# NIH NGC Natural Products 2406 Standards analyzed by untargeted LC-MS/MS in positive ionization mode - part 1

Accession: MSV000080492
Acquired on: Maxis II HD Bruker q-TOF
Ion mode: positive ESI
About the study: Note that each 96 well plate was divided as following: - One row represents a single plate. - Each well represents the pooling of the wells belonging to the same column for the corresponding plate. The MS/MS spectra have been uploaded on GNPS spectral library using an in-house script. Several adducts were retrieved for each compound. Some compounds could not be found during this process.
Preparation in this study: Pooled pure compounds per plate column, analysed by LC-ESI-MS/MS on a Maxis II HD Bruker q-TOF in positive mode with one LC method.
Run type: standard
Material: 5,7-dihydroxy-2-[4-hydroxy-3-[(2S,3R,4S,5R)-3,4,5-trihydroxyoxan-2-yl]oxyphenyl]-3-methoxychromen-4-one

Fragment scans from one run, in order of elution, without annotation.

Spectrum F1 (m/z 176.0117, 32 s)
│ mass/charge │ rel_int │
│ 76.9221 │ 5 │
│ 77.0006 │ 6 │
│ 77.9913 │ 4 │
│ 86.0046 │ 26 │
│ 86.9894 │ 10 │
│ 95.0109 │ 100 │
│ 96.0111 │ 10 │
│ 99.0091 │ 3 │
│ 102.9526 │ 6 │
│ 104.0166 │ 42 │
│ 105.0186 │ 5 │
│ 107.0015 │ 3 │
│ 108.0117 │ 3 │
│ 116.0072 │ 47 │
│ 118.9969 │ 4 │
│ 125.0131 │ 8 │
│ 138.9739 │ 3 │
│ 146.0056 │ 6 │

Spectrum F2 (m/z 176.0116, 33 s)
│ mass/charge │ rel_int │
│ 74.9559 │ 3 │
│ 77.0006 │ 5 │
│ 86.0050 │ 20 │
│ 86.9998 │ 8 │
│ 87.9993 │ 3 │
│ 94.9863 │ 2 │
│ 95.0102 │ 100 │
│ 95.9947 │ 4 │
│ 96.0117 │ 6 │
│ 99.0070 │ 6 │
│ 99.9791 │ 2 │
│ 104.0167 │ 28 │
│ 107.0005 │ 3 │
│ 116.0077 │ 29 │
│ 118.0025 │ 3 │
│ 125.0146 │ 10 │
│ 130.0695 │ 2 │
│ 146.0089 │ 9 │

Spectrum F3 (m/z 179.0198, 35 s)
│ mass/charge │ rel_int │
│ 97.0237 │ 6 │
│ 101.0055 │ 100 │
│ 102.0054 │ 7 │
│ 119.0054 │ 10 │
│ 120.9901 │ 5 │
│ 140.0116 │ 16 │
│ 142.9805 │ 7 │
│ 143.0171 │ 7 │
│ 159.0094 │ 52 │

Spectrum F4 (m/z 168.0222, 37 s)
│ mass/charge │ rel_int │
│ 78.0155 │ 47 │
│ 79.0231 │ 12 │
│ 88.0097 │ 16 │
│ 91.9874 │ 15 │
│ 93.9928 │ 11 │
│ 95.9935 │ 12 │
│ 100.0018 │ 83 │
│ 101.0005 │ 55 │
│ 101.9983 │ 100 │
│ 107.0243 │ 14 │
│ 108.0187 │ 68 │
│ 109.0116 │ 74 │
│ 110.0072 │ 33 │
│ 111.0047 │ 23 │
│ 120.0098 │ 14 │
│ 120.9846 │ 20 │
│ 138.0196 │ 18 │
│ 138.9933 │ 11 │

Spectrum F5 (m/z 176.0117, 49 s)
│ mass/charge │ rel_int │
│ 74.0543 │ 5 │
│ 77.9478 │ 6 │
│ 77.9908 │ 4 │
│ 86.0057 │ 31 │
│ 86.9978 │ 22 │
│ 95.0106 │ 100 │
│ 96.0048 │ 8 │
│ 97.0064 │ 5 │
│ 97.9988 │ 4 │
│ 100.0275 │ 4 │
│ 104.0174 │ 15 │
│ 107.0031 │ 4 │
│ 108.0141 │ 4 │
│ 109.0046 │ 5 │
│ 116.0069 │ 15 │
│ 118.9963 │ 3 │
│ 120.9668 │ 4 │
│ 125.0125 │ 12 │

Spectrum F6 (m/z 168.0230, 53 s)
│ mass/charge │ rel_int │
│ 79.0229 │ 11 │
│ 83.9892 │ 35 │
│ 91.9845 │ 13 │
│ 100.0029 │ 32 │
│ 100.9894 │ 26 │
│ 101.0067 │ 44 │
│ 101.9986 │ 93 │
│ 103.9724 │ 10 │
│ 104.9663 │ 15 │
│ 108.0184 │ 100 │
│ 109.0156 │ 39 │
│ 111.0037 │ 47 │
│ 117.0191 │ 12 │
│ 122.0426 │ 24 │
│ 138.0189 │ 47 │
│ 138.9887 │ 8 │
│ 153.9988 │ 14 │

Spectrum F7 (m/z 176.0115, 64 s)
│ mass/charge │ rel_int │
│ 76.9993 │ 13 │
│ 85.9820 │ 3 │
│ 86.0041 │ 11 │
│ 86.9907 │ 5 │
│ 95.0103 │ 100 │
│ 96.0135 │ 5 │
│ 97.0111 │ 5 │
│ 97.9947 │ 2 │
│ 104.0146 │ 23 │
│ 107.0032 │ 8 │
│ 113.0206 │ 3 │
│ 116.0063 │ 22 │
│ 117.0039 │ 6 │
│ 118.9909 │ 3 │
│ 125.0081 │ 5 │
│ 146.0076 │ 6 │
│ 147.0086 │ 4 │

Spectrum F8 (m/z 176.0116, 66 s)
│ mass/charge │ rel_int │
│ 77.0004 │ 5 │
│ 77.9903 │ 6 │
│ 86.0036 │ 33 │
│ 86.9945 │ 19 │
│ 87.9961 │ 8 │
│ 95.0096 │ 100 │
│ 95.9986 │ 27 │
│ 97.0042 │ 4 │
│ 100.0226 │ 6 │
│ 102.0218 │ 7 │
│ 104.0155 │ 31 │
│ 107.0227 │ 8 │
│ 107.9925 │ 4 │
│ 116.0066 │ 21 │
│ 116.1263 │ 5 │
│ 117.9979 │ 9 │
│ 125.0114 │ 12 │
│ 137.0047 │ 5 │

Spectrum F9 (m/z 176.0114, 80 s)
│ mass/charge │ rel_int │
│ 86.0034 │ 14 │
│ 86.9938 │ 6 │
│ 87.9948 │ 3 │
│ 88.0811 │ 5 │
│ 94.9888 │ 4 │
│ 95.0097 │ 100 │
│ 104.0127 │ 25 │
│ 108.9939 │ 3 │
│ 109.9874 │ 8 │
│ 116.0039 │ 15 │
│ 118.0017 │ 8 │
│ 120.9656 │ 3 │
│ 125.0092 │ 3 │
│ 137.0037 │ 3 │
│ 138.9746 │ 2 │
│ 146.0091 │ 23 │
│ 147.0035 │ 3 │

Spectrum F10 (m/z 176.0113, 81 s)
│ mass/charge │ rel_int │
│ 76.9935 │ 8 │
│ 79.0186 │ 5 │
│ 85.9376 │ 10 │
│ 86.0031 │ 25 │
│ 86.9986 │ 9 │
│ 95.0090 │ 100 │
│ 95.9282 │ 7 │
│ 95.9983 │ 18 │
│ 100.9799 │ 7 │
│ 104.0143 │ 53 │
│ 107.9889 │ 4 │
│ 110.9962 │ 6 │
│ 116.0049 │ 64 │
│ 118.0012 │ 8 │
│ 121.9618 │ 5 │
│ 122.9231 │ 5 │
│ 125.0102 │ 17 │
│ 146.0064 │ 18 │

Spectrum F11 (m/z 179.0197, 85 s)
│ mass/charge │ rel_int │
│ 87.0030 │ 8 │
│ 100.9796 │ 6 │
│ 101.0034 │ 100 │
│ 105.0708 │ 9 │
│ 140.0129 │ 10 │
│ 140.9869 │ 4 │
│ 142.9752 │ 6 │
│ 143.9805 │ 5 │
│ 159.0072 │ 25 │

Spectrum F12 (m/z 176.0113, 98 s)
│ mass/charge │ rel_int │
│ 76.9988 │ 4 │
│ 77.9895 │ 6 │
│ 86.0054 │ 36 │
│ 86.9940 │ 7 │
│ 95.0091 │ 100 │
│ 96.0085 │ 4 │
│ 97.9914 │ 3 │
│ 102.9510 │ 4 │
│ 104.0147 │ 29 │
│ 106.9966 │ 3 │
│ 109.9876 │ 6 │
│ 116.0038 │ 16 │
│ 125.0097 │ 4 │
│ 136.9559 │ 3 │
│ 146.0069 │ 19 │
│ 147.0015 │ 2 │

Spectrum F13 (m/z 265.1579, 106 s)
│ mass/charge │ rel_int │
│ 77.0430 │ 11 │
│ 79.0491 │ 9 │
│ 91.0566 │ 13 │
│ 103.0561 │ 13 │
│ 105.0710 │ 100 │
│ 132.0838 │ 11 │
│ 143.0884 │ 9 │
│ 144.9637 │ 9 │
│ 146.0085 │ 25 │
│ 146.9312 │ 9 │
│ 158.0299 │ 11 │
│ 162.0942 │ 13 │
│ 175.0112 │ 30 │
│ 175.9742 │ 11 │
│ 178.1285 │ 9 │
│ 186.9542 │ 9 │
│ 191.1100 │ 12 │
│ 259.0960 │ 10 │

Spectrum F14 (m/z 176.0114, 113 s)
│ mass/charge │ rel_int │
│ 81.9968 │ 7 │
│ 86.0051 │ 18 │
│ 86.9940 │ 9 │
│ 87.9894 │ 13 │
│ 95.0092 │ 100 │
│ 95.9989 │ 10 │
│ 97.0050 │ 11 │
│ 99.0085 │ 8 │
│ 104.0140 │ 74 │
│ 105.0130 │ 5 │
│ 107.0039 │ 11 │
│ 108.0117 │ 5 │
│ 109.9880 │ 7 │
│ 116.0065 │ 18 │
│ 117.0073 │ 7 │
│ 117.0712 │ 6 │
│ 125.0104 │ 14 │
│ 146.0092 │ 16 │

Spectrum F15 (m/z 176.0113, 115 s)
│ mass/charge │ rel_int │
│ 73.9826 │ 3 │
│ 74.0163 │ 3 │
│ 86.0032 │ 10 │
│ 86.9850 │ 5 │
│ 94.9584 │ 2 │
│ 95.0106 │ 100 │
│ 96.0044 │ 20 │
│ 100.9399 │ 2 │
│ 104.0146 │ 36 │
│ 105.0142 │ 5 │
│ 107.9944 │ 2 │
│ 116.0078 │ 21 │
│ 125.0107 │ 9 │
│ 145.9922 │ 3 │
│ 146.0093 │ 4 │

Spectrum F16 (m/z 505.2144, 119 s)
│ mass/charge │ rel_int │
│ 79.0224 │ 100 │
│ 91.0552 │ 16 │
│ 117.0715 │ 13 │
│ 131.0867 │ 86 │
│ 132.0911 │ 11 │
│ 133.0979 │ 11 │
│ 145.1028 │ 47 │
│ 155.0860 │ 76 │
│ 156.0927 │ 36 │
│ 157.1023 │ 19 │
│ 168.0949 │ 30 │
│ 173.0999 │ 15 │
│ 183.1175 │ 58 │
│ 201.1304 │ 44 │
│ 211.1095 │ 13 │
│ 229.1227 │ 59 │
│ 247.1365 │ 43 │
│ 265.1447 │ 30 │

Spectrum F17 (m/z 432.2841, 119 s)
│ mass/charge │ rel_int │
│ 87.0454 │ 7 │
│ 89.0613 │ 44 │
│ 107.0505 │ 23 │
│ 122.0336 │ 8 │
│ 133.0300 │ 5 │
│ 133.0833 │ 66 │
│ 134.0905 │ 6 │
│ 147.0471 │ 7 │
│ 171.1202 │ 12 │
│ 177.1155 │ 50 │
│ 178.0716 │ 5 │
│ 193.0484 │ 100 │
│ 194.0493 │ 12 │
│ 252.1022 │ 8 │
│ 415.2529 │ 56 │
│ 432.2903 │ 17 │

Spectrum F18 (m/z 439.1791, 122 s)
│ mass/charge │ rel_int │
│ 91.0529 │ 34 │
│ 93.0734 │ 17 │
│ 105.0433 │ 9 │
│ 119.0481 │ 36 │
│ 121.0658 │ 100 │
│ 122.0712 │ 11 │
│ 165.0713 │ 8 │
│ 181.0853 │ 9 │
│ 191.0704 │ 26 │
│ 213.0937 │ 33 │
│ 225.0905 │ 71 │
│ 226.0958 │ 11 │
│ 233.0769 │ 8 │
│ 239.0896 │ 22 │
│ 299.0766 │ 9 │
│ 299.1275 │ 64 │
│ 300.1316 │ 20 │
│ 345.1362 │ 23 │

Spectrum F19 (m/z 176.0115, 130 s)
│ mass/charge │ rel_int │
│ 76.9992 │ 13 │
│ 77.9913 │ 3 │
│ 86.0063 │ 45 │
│ 86.9940 │ 8 │
│ 95.0100 │ 100 │
│ 96.9989 │ 3 │
│ 98.0023 │ 5 │
│ 100.9865 │ 6 │
│ 104.0140 │ 49 │
│ 107.0006 │ 11 │
│ 107.9851 │ 3 │
│ 109.9855 │ 7 │
│ 116.0067 │ 45 │
│ 116.9943 │ 3 │
│ 125.0114 │ 15 │
│ 134.9469 │ 3 │
│ 146.0101 │ 6 │
│ 147.0106 │ 3 │

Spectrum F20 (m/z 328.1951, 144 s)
│ mass/charge │ rel_int │
│ 107.0879 │ 2 │
│ 121.0562 │ 3 │
│ 121.0887 │ 4 │
│ 124.0891 │ 2 │
│ 136.0518 │ 12 │
│ 149.0582 │ 3 │
│ 149.1217 │ 3 │
│ 150.0898 │ 3 │
│ 150.1283 │ 22 │
│ 151.1348 │ 3 │
│ 164.0468 │ 8 │
│ 179.0702 │ 100 │
│ 180.0726 │ 4 │
│ 283.0951 │ 3 │
│ 303.1014 │ 2 │
│ 328.1909 │ 27 │

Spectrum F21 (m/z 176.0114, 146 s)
│ mass/charge │ rel_int │
│ 74.0143 │ 2 │
│ 77.0005 │ 4 │
│ 78.9862 │ 3 │
│ 86.0048 │ 23 │
│ 86.9930 │ 5 │
│ 90.9889 │ 3 │
│ 95.0098 │ 100 │
│ 95.9980 │ 5 │
│ 104.0146 │ 30 │
│ 105.0121 │ 7 │
│ 107.0014 │ 8 │
│ 116.0065 │ 39 │
│ 117.0011 │ 3 │
│ 125.0104 │ 12 │
│ 137.0063 │ 3 │
│ 146.0101 │ 7 │

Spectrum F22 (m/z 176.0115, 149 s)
│ mass/charge │ rel_int │
│ 77.0008 │ 9 │
│ 77.9903 │ 18 │
│ 86.0050 │ 18 │
│ 86.9912 │ 23 │
│ 95.0093 │ 100 │
│ 95.9997 │ 14 │
│ 98.9858 │ 5 │
│ 104.0147 │ 61 │
│ 105.0147 │ 10 │
│ 107.0018 │ 14 │
│ 111.8563 │ 6 │
│ 116.0059 │ 40 │
│ 116.1447 │ 5 │
│ 125.0094 │ 10 │
│ 126.0149 │ 5 │
│ 137.0018 │ 11 │
│ 137.9262 │ 4 │
│ 156.9851 │ 10 │

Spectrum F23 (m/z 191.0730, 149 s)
│ mass/charge │ rel_int │
│ 77.0367 │ 7 │
│ 79.0523 │ 5 │
│ 104.9966 │ 5 │
│ 105.0453 │ 12 │
│ 105.0680 │ 5 │
│ 107.0508 │ 6 │
│ 125.0607 │ 19 │
│ 149.0547 │ 5 │
│ 151.0377 │ 5 │
│ 152.0452 │ 9 │
│ 189.0584 │ 3 │
│ 191.0695 │ 100 │

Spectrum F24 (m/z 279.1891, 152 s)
│ mass/charge │ rel_int │
│ 79.0217 │ 2 │
│ 80.0523 │ 2 │
│ 106.0654 │ 13 │
│ 117.0532 │ 2 │
│ 122.0826 │ 4 │
│ 134.0971 │ 3 │
│ 144.0798 │ 6 │
│ 154.9823 │ 2 │
│ 159.1371 │ 2 │
│ 206.0849 │ 3 │
│ 207.0919 │ 8 │
│ 208.0975 │ 41 │
│ 209.1056 │ 3 │
│ 223.1228 │ 71 │
│ 224.1268 │ 4 │
│ 227.9271 │ 3 │
│ 243.0010 │ 2 │
│ 279.1850 │ 100 │

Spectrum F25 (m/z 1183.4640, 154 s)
│ mass/charge │ rel_int │
│ 105.0699 │ 7 │
│ 107.0851 │ 5 │
│ 121.1018 │ 10 │
│ 133.1013 │ 25 │
│ 134.1034 │ 5 │
│ 151.0384 │ 25 │
│ 151.1120 │ 33 │
│ 164.0696 │ 17 │
│ 165.0547 │ 100 │
│ 166.0576 │ 8 │
│ 193.0514 │ 9 │
│ 207.0634 │ 7 │
│ 225.0782 │ 13 │
│ 343.1523 │ 11 │
│ 357.1732 │ 5 │
│ 375.1823 │ 13 │
│ 567.2172 │ 5 │
│ 599.2513 │ 12 │

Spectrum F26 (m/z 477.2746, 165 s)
│ mass/charge │ rel_int │
│ 81.0750 │ 13 │
│ 95.0881 │ 70 │
│ 96.0899 │ 13 │
│ 109.1041 │ 44 │
│ 110.1070 │ 8 │
│ 113.0979 │ 100 │
│ 123.1186 │ 8 │
│ 136.8908 │ 8 │
│ 137.0954 │ 72 │
│ 138.1012 │ 7 │
│ 153.0219 │ 8 │
│ 155.1103 │ 60 │
│ 173.1239 │ 14 │
│ 174.1177 │ 7 │
│ 178.0863 │ 8 │
│ 279.0232 │ 7 │
│ 327.2231 │ 10 │
│ 405.1963 │ 8 │

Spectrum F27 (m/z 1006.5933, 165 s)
│ mass/charge │ rel_int │
│ 85.1049 │ 4 │
│ 95.0898 │ 9 │
│ 109.1026 │ 6 │
│ 113.0977 │ 100 │
│ 114.1004 │ 13 │
│ 131.0494 │ 4 │
│ 137.0978 │ 14 │
│ 155.1066 │ 20 │
│ 165.0545 │ 10 │
│ 173.1187 │ 94 │
│ 174.1224 │ 13 │
│ 191.1314 │ 31 │
│ 225.0789 │ 4 │
│ 317.0621 │ 4 │
│ 345.1602 │ 4 │
│ 345.2318 │ 37 │
│ 363.2388 │ 23 │
│ 495.2782 │ 5 │

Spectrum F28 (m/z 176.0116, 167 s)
│ mass/charge │ rel_int │
│ 74.0140 │ 4 │
│ 77.9890 │ 8 │
│ 86.0058 │ 18 │
│ 86.0995 │ 4 │
│ 86.9953 │ 11 │
│ 95.0111 │ 100 │
│ 95.9987 │ 13 │
│ 97.0094 │ 4 │
│ 97.9994 │ 4 │
│ 104.0152 │ 69 │
│ 107.0038 │ 4 │
│ 108.0137 │ 3 │
│ 113.0201 │ 4 │
│ 113.1312 │ 6 │
│ 116.0062 │ 71 │
│ 116.9086 │ 4 │
│ 125.0124 │ 3 │
│ 146.0075 │ 10 │

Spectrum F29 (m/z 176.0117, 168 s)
│ mass/charge │ rel_int │
│ 77.0008 │ 16 │
│ 77.9765 │ 3 │
│ 86.0047 │ 46 │
│ 86.9993 │ 9 │
│ 87.9291 │ 3 │
│ 87.9953 │ 4 │
│ 95.0099 │ 100 │
│ 95.9952 │ 8 │
│ 96.0091 │ 9 │
│ 99.0064 │ 3 │
│ 104.0148 │ 40 │
│ 116.0051 │ 26 │
│ 117.0003 │ 3 │
│ 118.9972 │ 4 │
│ 125.0117 │ 9 │
│ 137.0052 │ 4 │
│ 138.1679 │ 4 │
│ 146.0112 │ 7 │

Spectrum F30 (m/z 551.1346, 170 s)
│ mass/charge │ rel_int │
│ 103.0557 │ 9 │
│ 107.0495 │ 26 │
│ 131.0502 │ 100 │
│ 132.0485 │ 21 │
│ 133.0491 │ 5 │
│ 149.0473 │ 11 │
│ 150.0565 │ 8 │
│ 160.0412 │ 12 │
│ 178.0497 │ 5 │
│ 193.0488 │ 7 │
│ 235.0725 │ 25 │
│ 245.0557 │ 6 │
│ 263.0678 │ 100 │
│ 264.0689 │ 8 │
│ 271.0620 │ 12 │
│ 277.1053 │ 8 │
│ 299.0979 │ 6 │
│ 367.1241 │ 7 │
